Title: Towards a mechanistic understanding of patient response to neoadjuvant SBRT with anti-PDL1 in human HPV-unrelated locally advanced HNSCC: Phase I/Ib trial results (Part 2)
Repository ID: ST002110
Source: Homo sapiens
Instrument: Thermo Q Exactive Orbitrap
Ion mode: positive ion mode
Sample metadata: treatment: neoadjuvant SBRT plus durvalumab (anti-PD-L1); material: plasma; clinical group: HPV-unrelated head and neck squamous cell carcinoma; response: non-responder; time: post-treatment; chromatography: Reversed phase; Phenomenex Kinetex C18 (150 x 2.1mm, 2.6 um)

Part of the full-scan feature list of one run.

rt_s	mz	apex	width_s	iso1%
135	430.378	1.4e4	5	-
135	822.492	1.3e4	4	-
135	828.550	1.1e4	12	-
135	319.058	9.2e3	6	-
135	830.565	8.4e3	3	-
136	144.932	1.7e4	3	-
136	145.040	1.4e4	7	-
136	145.127	1.9e4	6	-
136	144.941	1.4e4	8	-
137	129.958	2.7e4	4	-
137	104.107	1.9e4	2	-
137	821.493	1.9e4	4	-
137	144.932	1.6e4	5	-
137	132.003	1.5e4	17	-
137	104.952	1.1e4	6	-
137	510.355	9.5e3	3	-
137	794.565	7.3e3	4	-
137	200.201	8.3e4	1	-
137	74.096	8.0e4	7	5
137	171.943	4.6e4	16	-
137	173.941	3.0e4	9	-
137	133.960	2.0e4	6	-
137	86.096	1.8e4	3	-
137	144.837	1.7e4	7	-
137	145.031	1.7e4	6	-
137	145.030	1.5e4	20	-
137	144.923	1.3e4	3	-
137	147.128	1.0e4	3	-
137	230.247	8.0e3	4	-
137	734.566	7.9e3	2	-
138	186.008	2.0e4	7	-
138	526.291	1.2e4	5	-
138	141.983	8.7e3	2	-
139	332.330	6.3e3	1	-
139	319.058	7.7e3	3	-
140	144.934	1.2e4	5	-
140	756.551	6.4e3	2	-
140	131.956	1.0e4	7	-
141	298.273	4.6e3	2	-
141	145.022	1.6e4	13	-
141	830.565	1.1e4	6	-
141	148.981	1.0e4	10	-
141	111.522	8.7e3	5	-
141	79.990	6.9e3	2	-
141	106.950	6.1e3	2	-
142	84.081	1.7e5	2	-
142	81.045	1.0e5	2	-
142	113.071	9.6e4	2	-
142	80.948	8.0e4	3	-
142	90.977	4.8e4	20	-
142	95.060	2.8e4	2	-
142	103.131	9.7e3	5	-
142	123.971	9.5e3	28	-
142	146.833	6.3e3	7	-
142	125.082	5.7e3	4	-
143	158.964	7.2e3	5	-
143	502.292	3.1e4	5	38
143	107.966	5.9e3	6	-
143	219.873	4.4e3	8	-
144	82.945	2.7e4	13	-
144	144.838	1.0e4	8	-
144	144.934	1.0e4	2	-
144	96.922	6.4e3	4	-
145	772.584	7.2e3	14	-
145	770.601	4.4e3	5	-
145	832.582	3.8e4	35	-
145	352.357	3.6e4	4	35
145	170.117	1.8e4	1	-
145	352.245	1.7e4	1	-
145	278.247	1.1e4	3	-
145	142.123	6.4e3	4	-
145	240.121	6.0e3	4	-
145	236.998	4.6e3	8	-
145	619.491	4.2e3	4	-
145	795.573	1.0e4	3	-
145	802.534	5.6e3	10	-
145	831.570	4.4e3	10	-
145	90.507	4.2e3	5	-
146	327.250	1.2e4	2	-
146	729.590	9.2e3	7	-
146	322.295	8.1e3	4	-
146	794.566	7.9e3	5	-
146	283.263	7.2e3	2	-
146	510.354	3.9e3	6	-
146	757.622	3.5e3	2	-
147	172.133	4.0e4	2	-
148	140.082	6.4e4	3	-
148	81.045	5.9e4	2	-
148	179.093	3.2e4	4	-
148	542.323	4.6e3	4	-
148	547.355	2.9e3	6	-
149	104.107	1.7e4	4	-
149	312.325	7.2e3	4	-
149	116.107	4.2e3	5	-
149	794.061	3.6e3	4	-
149	111.092	3.2e3	9	-
149	839.512	2.6e3	2	-
150	80.948	7.9e4	10	-
150	478.292	2.8e4	6	26
150	524.370	2.4e4	11	35
